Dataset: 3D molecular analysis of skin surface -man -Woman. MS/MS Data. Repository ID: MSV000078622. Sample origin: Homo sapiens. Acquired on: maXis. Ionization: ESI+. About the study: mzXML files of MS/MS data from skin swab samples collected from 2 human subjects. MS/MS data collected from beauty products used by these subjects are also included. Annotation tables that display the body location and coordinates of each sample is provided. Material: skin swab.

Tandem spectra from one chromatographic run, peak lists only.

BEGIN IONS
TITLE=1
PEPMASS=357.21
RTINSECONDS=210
209.07 28
241.07 32
244.99 23
245.20 51
248.21 27
249.69 16
250.15 51
251.05 20
252.56 14
286.11 51
311.91 23
319.13 40
319.67 41
330.19 43
334.05 28
337.08 37
338.27 28
340.20 29
354.48 54
357.11 32
357.21 100
357.33 14
END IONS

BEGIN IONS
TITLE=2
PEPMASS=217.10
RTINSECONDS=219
95.08 23
100.39 22
156.02 25
197.03 33
215.10 29
215.20 20
217.07 29
217.11 100
END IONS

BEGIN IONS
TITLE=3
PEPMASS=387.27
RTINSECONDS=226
205.13 100
206.13 32
207.59 29
223.10 31
242.11 23
330.89 5
344.18 35
385.17 25
385.22 24
END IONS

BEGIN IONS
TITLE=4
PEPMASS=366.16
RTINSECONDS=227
101.97 24
131.86 21
167.63 29
184.04 31
209.15 28
237.03 33
244.73 32
255.89 33
262.99 23
278.44 27
283.62 39
309.15 20
309.93 32
335.65 32
341.24 32
343.12 27
364.15 34
366.14 100
366.44 9
END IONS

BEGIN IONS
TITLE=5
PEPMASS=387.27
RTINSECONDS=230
80.96 13
107.12 13
108.57 13
129.04 6
142.92 7
171.65 16
173.41 11
178.12 13
205.08 11
205.13 100
206.13 8
206.16 11
206.51 5
227.09 8
266.91 8
285.86 8
305.06 9
336.05 11
360.26 11
367.30 9
380.28 9
387.13 6
END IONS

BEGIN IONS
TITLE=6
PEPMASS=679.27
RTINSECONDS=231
220.95 41
297.46 37
307.88 29
334.16 31
336.43 34
337.10 80
338.11 69
339.09 39
365.14 100
366.15 78
451.24 31
459.89 41
527.03 38
536.16 31
557.85 31
563.89 46
584.15 35
625.22 33
641.35 27
659.01 32
677.11 33
677.37 34
END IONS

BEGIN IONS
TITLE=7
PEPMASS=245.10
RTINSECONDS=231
85.86 4
123.80 40
176.93 29
177.70 13
179.13 34
202.03 29
205.13 100
223.09 29
226.18 30
237.98 4
END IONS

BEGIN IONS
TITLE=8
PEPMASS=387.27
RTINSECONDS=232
92.62 17
118.75 14
138.53 11
142.85 15
150.05 17
167.04 11
179.74 20
191.03 13
193.09 11
205.13 100
250.11 14
255.03 10
273.12 13
275.01 11
275.12 11
283.09 18
285.14 15
299.63 13
302.62 11
305.04 11
314.01 11
385.23 13
END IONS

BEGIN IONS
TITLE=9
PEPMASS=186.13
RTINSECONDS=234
97.97 28
99.06 41
127.09 41
137.16 5
145.10 41
145.68 15
146.11 37
151.08 41
163.11 100
169.08 46
186.14 34
END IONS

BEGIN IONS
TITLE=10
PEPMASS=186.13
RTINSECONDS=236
98.96 37
99.06 44
106.72 41
118.00 17
125.24 10
125.98 31
127.10 33
129.49 18
143.96 33
145.11 43
145.49 17
160.11 26
163.11 100
164.11 36
184.15 48
186.13 33
END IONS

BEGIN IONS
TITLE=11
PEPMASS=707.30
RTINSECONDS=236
104.30 34
261.87 25
352.89 43
365.13 100
366.12 26
366.16 36
391.86 19
432.95 29
444.26 36
518.17 19
539.13 29
589.99 36
603.02 30
635.07 37
645.96 24
659.36 17
660.82 21
669.49 18
670.72 31
705.29 15
END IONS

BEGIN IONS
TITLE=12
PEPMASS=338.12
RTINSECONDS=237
97.60 11
119.80 14
121.96 13
132.94 11
133.61 12
152.78 13
191.92 14
218.04 12
226.09 16
235.91 14
239.52 19
240.30 15
244.99 11
245.89 15
258.86 10
259.62 16
265.43 18
295.08 16
298.95 9
313.81 13
338.11 100
338.34 17
END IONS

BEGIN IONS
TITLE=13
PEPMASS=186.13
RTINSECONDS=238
100.95 38
101.10 32
112.07 44
117.07 29
117.96 32
145.10 89
150.55 12
151.11 29
157.14 15
163.11 100
164.98 27
169.09 36
170.06 47
184.12 26
186.01 21
186.13 31
END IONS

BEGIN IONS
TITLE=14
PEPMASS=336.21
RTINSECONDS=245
77.53 8
106.85 51
130.53 56
143.82 44
180.83 51
197.12 90
200.22 42
206.83 52
261.72 48
268.13 15
270.97 62
328.16 100
END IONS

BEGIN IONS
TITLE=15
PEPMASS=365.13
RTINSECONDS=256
93.44 3
95.56 3
170.20 3
176.30 4
179.09 3
185.06 3
197.54 3
199.04 4
202.11 3
205.47 3
214.91 3
230.94 3
243.09 3
248.58 4
266.90 4
282.99 3
334.35 4
336.50 4
338.03 3
354.91 3
364.99 3
365.14 100
END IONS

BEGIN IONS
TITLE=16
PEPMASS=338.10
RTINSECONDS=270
77.15 37
89.23 32
136.99 33
148.20 47
151.09 29
153.30 24
207.14 39
211.88 39
217.02 38
226.96 45
227.13 38
239.34 28
253.15 25
268.57 32
292.89 25
293.25 35
303.21 37
321.21 27
331.23 28
331.60 43
338.11 100
338.34 68
END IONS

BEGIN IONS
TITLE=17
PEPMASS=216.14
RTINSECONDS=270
109.45 66
125.09 23
180.08 94
197.15 60
197.97 75
198.98 38
214.18 100
END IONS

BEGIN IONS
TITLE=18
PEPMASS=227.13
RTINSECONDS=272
78.67 7
81.13 9
88.58 9
96.42 7
97.10 7
97.25 9
98.61 7
105.94 7
109.65 8
113.09 9
116.11 10
131.08 10
135.76 9
139.11 7
166.00 7
173.48 9
187.21 10
191.18 8
193.98 7
201.07 9
227.12 100
227.20 8
END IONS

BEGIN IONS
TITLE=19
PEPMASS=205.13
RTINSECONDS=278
166.96 33
178.11 20
180.99 35
205.13 100
END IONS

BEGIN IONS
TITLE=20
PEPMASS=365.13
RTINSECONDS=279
105.04 4
113.59 3
142.63 4
159.88 3
175.51 3
180.77 3
183.14 3
197.14 3
206.75 3
218.78 3
243.78 3
249.34 3
277.11 3
282.26 3
322.42 3
359.60 3
361.21 3
365.04 3
365.08 3
365.14 100
365.19 4
365.28 3
END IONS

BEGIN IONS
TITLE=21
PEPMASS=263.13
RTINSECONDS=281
81.04 32
115.03 47
127.70 40
135.05 40
135.29 31
149.06 37
151.04 34
154.09 33
162.51 31
172.96 35
189.18 50
194.03 30
200.64 51
220.05 49
223.08 33
223.13 39
223.25 51
223.55 44
224.56 35
245.17 39
261.12 100
263.12 59
END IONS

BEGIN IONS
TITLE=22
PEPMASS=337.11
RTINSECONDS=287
94.60 2
164.82 14
174.01 4
192.91 13
206.04 14
219.13 14
238.29 12
268.28 9
311.19 14
335.19 8
335.21 8
337.11 100
END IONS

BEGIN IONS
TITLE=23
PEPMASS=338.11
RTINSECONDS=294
90.36 47
133.80 31
194.03 21
246.25 30
295.20 18
299.03 31
300.86 20
310.48 9
313.20 27
321.13 47
321.21 37
338.11 100
338.35 38
END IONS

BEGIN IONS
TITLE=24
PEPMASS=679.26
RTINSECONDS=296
75.36 34
110.08 16
236.95 46
243.45 26
253.65 31
337.11 24
345.36 39
364.33 35
365.13 100
366.14 23
367.13 39
387.83 44
427.33 34
540.83 33
557.94 22
565.08 33
597.27 25
624.97 24
632.87 24
636.57 20
656.20 37
677.37 41
END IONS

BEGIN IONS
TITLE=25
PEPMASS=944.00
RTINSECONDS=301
329.24 22
338.96 24
370.05 20
413.86 28
478.87 19
616.81 33
627.27 29
642.11 18
643.08 12
668.87 17
756.80 26
827.55 19
830.96 23
838.39 35
839.06 25
842.25 13
846.94 25
852.00 19
890.50 26
942.03 27
943.99 100
944.07 27
END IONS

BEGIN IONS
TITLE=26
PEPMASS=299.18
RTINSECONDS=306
104.54 13
131.68 4
158.96 17
160.59 10
177.77 15
191.74 7
225.96 2
240.23 12
243.90 17
244.42 19
257.24 18
297.18 9
299.18 100
END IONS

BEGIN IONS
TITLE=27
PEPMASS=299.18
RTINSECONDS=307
83.46 23
115.69 18
117.79 19
150.99 20
178.34 18
234.17 7
239.23 10
257.25 33
258.25 26
299.18 100
END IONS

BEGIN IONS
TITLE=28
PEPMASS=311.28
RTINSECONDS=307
122.16 62
193.99 81
219.12 87
237.05 60
272.66 100
274.40 69
279.23 85
296.29 73
309.13 56
311.17 42
311.27 98
END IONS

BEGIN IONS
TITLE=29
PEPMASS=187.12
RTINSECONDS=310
79.48 31
79.59 5
119.54 40
124.01 30
132.16 28
162.90 53
170.05 32
184.82 33
187.09 46
187.12 100
END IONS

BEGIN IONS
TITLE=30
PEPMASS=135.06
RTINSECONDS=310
99.50 31
121.09 27
135.05 100
END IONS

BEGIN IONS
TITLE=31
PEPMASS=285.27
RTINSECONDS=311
87.29 12
146.99 48
160.14 88
195.17 69
207.19 25
217.72 69
219.06 46
223.17 83
243.20 100
266.27 44
283.15 29
283.18 98
285.28 77
END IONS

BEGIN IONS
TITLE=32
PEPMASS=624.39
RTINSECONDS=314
303.19 23
310.27 25
311.27 21
321.88 21
325.98 22
329.01 24
337.10 100
338.10 33
352.22 28
354.86 23
396.04 23
456.84 23
484.15 38
489.87 30
560.89 26
565.27 27
575.89 28
581.16 23
581.88 33
621.39 23
622.18 21
622.35 24
END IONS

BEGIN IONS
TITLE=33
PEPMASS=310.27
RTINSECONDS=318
104.98 5
111.01 7
115.03 6
146.40 5
160.09 6
160.84 6
172.11 6
175.11 7
179.13 6
185.20 7
186.93 5
198.90 7
204.99 5
222.61 7
253.21 7
271.23 8
271.27 7
272.11 5
272.37 5
274.20 5
289.28 6
310.27 100
END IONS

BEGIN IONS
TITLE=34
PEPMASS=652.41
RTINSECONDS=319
228.73 19
242.84 22
281.98 28
306.04 32
308.45 18
310.26 26
311.45 18
337.11 38
337.13 28
338.10 18
363.21 25
365.14 100
366.14 84
367.15 16
374.96 19
413.27 24
449.02 18
610.97 18
618.82 25
643.68 33
649.44 19
650.54 28
END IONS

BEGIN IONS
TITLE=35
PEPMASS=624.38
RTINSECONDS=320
86.10 19
107.98 25
310.28 54
337.10 100
338.20 25
338.32 10
339.70 8
343.80 11
350.88 23
354.24 10
436.80 18
514.04 19
559.17 18
END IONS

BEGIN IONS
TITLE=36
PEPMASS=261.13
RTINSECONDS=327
135.05 40
139.75 6
180.99 30
197.66 37
202.29 6
213.11 29
259.27 45
261.11 100
261.19 20
END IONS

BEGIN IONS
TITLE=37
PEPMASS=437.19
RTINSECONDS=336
202.01 11
259.10 10
267.16 9
292.92 9
300.84 9
318.91 9
323.27 14
325.28 8
326.08 11
332.00 9
340.91 8
358.34 9
374.51 10
378.14 10
384.83 9
391.18 12
406.22 10
412.93 8
413.23 9
415.05 8
435.28 10
437.19 100
END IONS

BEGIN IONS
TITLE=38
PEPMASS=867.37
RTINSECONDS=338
132.94 6
239.92 6
243.68 7
311.95 8
317.17 6
317.98 6
337.09 7
348.64 7
369.54 6
386.81 7
418.31 7
423.98 7
445.24 6
453.17 100
454.17 29
455.17 21
456.17 10
567.14 6
582.17 6
734.80 6
763.32 6
827.45 7
END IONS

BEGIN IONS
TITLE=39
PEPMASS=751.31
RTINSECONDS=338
202.52 7
249.14 6
283.17 9
334.24 6
337.08 6
339.12 10
354.79 8
365.13 7
436.61 8
437.20 100
437.30 6
438.20 31
438.26 7
439.20 11
440.19 8
460.86 7
588.02 8
611.07 6
635.90 6
639.77 6
648.49 9
713.27 6
END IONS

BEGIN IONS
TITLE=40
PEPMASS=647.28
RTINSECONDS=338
126.00 10
174.21 16
228.87 11
294.41 19
308.90 19
332.18 41
346.59 19
437.19 100
438.20 24
440.20 21
499.16 17
501.71 30
545.00 17
578.05 30
625.13 21
635.93 30
END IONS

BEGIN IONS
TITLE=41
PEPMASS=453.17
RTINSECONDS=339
102.23 8
125.03 6
162.91 11
280.44 7
291.10 7
292.11 8
292.93 8
320.23 6
322.60 5
322.76 8
332.55 10
341.20 5
365.42 8
396.03 5
406.23 6
412.22 5
413.81 8
418.51 6
448.49 5
452.89 6
453.09 8
453.17 100
END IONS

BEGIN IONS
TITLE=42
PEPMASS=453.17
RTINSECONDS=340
265.02 44
295.18 18
339.95 32
359.24 24
369.25 31
369.97 23
391.23 9
414.28 23
425.27 30
429.97 21
453.17 100
END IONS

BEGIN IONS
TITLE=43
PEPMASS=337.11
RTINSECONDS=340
77.21 17
93.92 11
94.14 12
96.16 8
114.01 7
158.97 10
213.74 11
216.08 19
220.13 16
236.87 7
249.83 2
260.42 14
279.91 12
336.95 6
337.11 100
337.20 17
337.24 14
END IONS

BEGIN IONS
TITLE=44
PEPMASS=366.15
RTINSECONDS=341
77.66 12
93.51 12
113.40 13
149.01 16
161.43 19
204.16 12
226.64 14
253.21 13
253.54 15
260.95 11
262.98 18
263.91 13
283.55 18
295.06 14
305.25 14
306.82 15
325.89 23
338.39 19
342.19 15
350.91 16
364.23 21
366.14 100
END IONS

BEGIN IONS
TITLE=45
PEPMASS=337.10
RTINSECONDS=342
109.10 10
117.92 6
132.11 7
142.09 11
145.49 10
155.17 2
180.54 11
229.73 6
234.34 9
278.17 14
298.19 5
299.94 5
300.87 8
303.23 10
313.20 9
318.35 14
336.98 13
337.11 100
337.17 14
337.26 7
END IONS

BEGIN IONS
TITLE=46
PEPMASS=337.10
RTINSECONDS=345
116.93 24
135.05 17
139.91 21
153.24 16
197.97 19
225.11 14
263.76 17
277.20 13
279.03 17
321.31 10
331.56 10
333.15 5
333.67 10
334.66 18
335.18 13
337.02 12
337.06 13
337.10 100
337.35 11
END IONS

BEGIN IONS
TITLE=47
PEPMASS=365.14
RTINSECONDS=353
99.33 9
121.25 10
151.05 10
219.27 8
246.54 8
252.13 9
257.13 8
272.31 8
281.12 8
282.46 8
286.10 8
292.81 8
295.43 9
322.23 9
345.16 8
349.08 8
355.33 8
361.13 8
363.17 10
365.14 100
365.24 7
365.38 7
END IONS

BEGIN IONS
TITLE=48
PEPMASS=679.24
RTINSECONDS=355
131.50 41
203.71 24
249.02 50
256.97 33
328.24 32
337.10 73
338.31 27
339.11 28
340.10 39
354.93 26
362.92 28
363.25 26
365.14 100
366.14 26
367.08 27
367.13 33
367.24 43
367.77 24
497.79 25
532.06 33
546.87 28
675.33 29
END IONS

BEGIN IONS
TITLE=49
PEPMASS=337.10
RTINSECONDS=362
109.54 5
156.89 7
168.99 5
169.73 5
170.92 5
233.93 5
236.22 5
239.17 5
242.04 7
253.40 6
279.11 5
279.69 6
282.12 6
288.59 5
297.17 5
303.32 5
312.25 5
333.62 5
336.98 6
337.10 100
337.16 12
337.20 5
END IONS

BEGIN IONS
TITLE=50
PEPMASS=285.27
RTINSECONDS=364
107.54 24
127.23 27
149.97 22
219.07 31
225.89 20
267.08 21
285.18 25
285.25 24
285.28 100
END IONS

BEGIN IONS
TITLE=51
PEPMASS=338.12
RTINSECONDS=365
83.88 37
127.98 24
185.11 30
220.23 69
227.04 46
235.69 73
257.97 7
263.81 19
270.90 43
283.88 7
316.63 28
332.29 33
334.17 24
336.58 20
338.11 100
338.29 40
END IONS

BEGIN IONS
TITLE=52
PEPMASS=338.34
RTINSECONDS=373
79.98 63
80.80 21
86.94 80
89.88 36
97.83 46
99.18 9
101.17 57
106.15 47
129.93 56
168.00 61
206.03 63
210.36 56
232.34 46
238.78 60
258.58 23
300.00 49
336.51 66
338.11 100
338.35 46
338.74 37
END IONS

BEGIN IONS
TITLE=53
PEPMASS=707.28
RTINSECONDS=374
206.47 10
227.59 45
323.90 21
360.89 35
365.14 100
365.20 24
366.14 40
367.92 16
368.91 25
376.94 40
474.86 5
537.19 34
542.34 15
546.94 10
568.53 31
602.07 27
663.82 26
707.08 9
707.28 28
707.46 15
END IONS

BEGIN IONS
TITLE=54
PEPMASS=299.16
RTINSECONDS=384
88.42 20
117.06 17
131.09 12
136.08 21
149.14 20
151.06 13
164.99 15
187.05 18
196.45 13
203.85 14
209.21 14
211.06 12
214.78 15
215.03 16
237.16 13
249.00 12
257.24 21
275.08 12
299.08 12
299.16 100
299.21 24
299.34 14
END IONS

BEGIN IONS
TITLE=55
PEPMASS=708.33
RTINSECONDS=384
98.86 21
135.05 31
165.80 21
337.10 22
337.70 26
356.91 25
357.14 24
362.23 21
362.92 25
365.14 100
366.13 32
385.17 19
508.86 34
528.14 28
559.84 26
572.79 24
579.67 26
633.77 34
647.79 37
651.07 21
662.92 24
664.74 25
END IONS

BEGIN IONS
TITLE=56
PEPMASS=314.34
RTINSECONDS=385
75.98 37
149.06 100
150.07 40
180.90 39
202.93 37
225.19 24
283.99 29
295.23 17
314.34 30
END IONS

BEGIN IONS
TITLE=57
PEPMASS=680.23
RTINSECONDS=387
78.86 25
103.73 31
221.11 30
226.83 20
241.42 20
243.09 25
243.60 27
264.96 22
288.28 21
290.89 22
294.64 21
337.11 41
357.09 19
365.13 100
366.13 35
367.21 28
391.00 18
411.08 23
497.46 17
548.62 18
602.75 17
617.06 17
END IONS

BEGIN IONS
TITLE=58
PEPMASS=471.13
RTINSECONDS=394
113.06 39
264.93 93
308.98 44
337.10 58
346.19 56
359.25 35
402.89 21
414.85 29
424.97 53
448.19 35
471.13 100
END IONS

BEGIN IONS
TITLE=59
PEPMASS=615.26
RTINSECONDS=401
162.91 16
190.52 12
217.54 25
290.81 14
302.85 13
335.09 4
337.10 100
338.10 46
338.61 7
339.08 13
339.12 17
339.16 12
339.87 8
340.90 7
477.23 13
477.83 11
555.16 10
571.25 11
END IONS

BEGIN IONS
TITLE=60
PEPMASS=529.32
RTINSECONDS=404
112.92 5
242.49 22
249.19 27
250.18 10
260.93 32
278.95 27
301.13 29
328.93 31
365.14 25
368.89 35
416.40 12
416.88 17
425.92 5
459.35 27
508.92 24
529.16 28
529.31 100
END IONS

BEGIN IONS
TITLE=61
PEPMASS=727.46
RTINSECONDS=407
116.48 32
155.07 38
158.96 38
188.02 44
200.09 26
243.13 32
277.33 24
288.15 31
315.17 33
337.11 31
368.78 29
375.20 29
380.86 29
511.94 39
539.09 29
551.01 24
641.36 61
674.91 28
695.51 34
709.54 32
714.13 30
727.46 100
END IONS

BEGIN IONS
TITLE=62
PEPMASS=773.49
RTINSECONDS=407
226.95 24
268.98 22
338.10 16
375.15 16
408.65 24
419.21 16
425.13 19
487.14 15
555.09 20
639.40 20
641.81 15
694.04 22
696.58 18
698.81 15
710.76 16
728.80 18
728.92 16
729.36 16
753.46 18
771.09 15
771.48 100
773.50 18
END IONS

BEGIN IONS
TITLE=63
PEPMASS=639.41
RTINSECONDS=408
103.31 19
103.80 31
176.14 22
183.10 15
199.10 20
271.15 21
287.15 24
303.15 21
324.83 14
331.16 29
338.11 20
341.04 14
392.68 17
437.17 21
502.14 14
535.10 15
553.31 20
554.30 17
568.98 16
573.86 18
636.46 14
639.40 100
END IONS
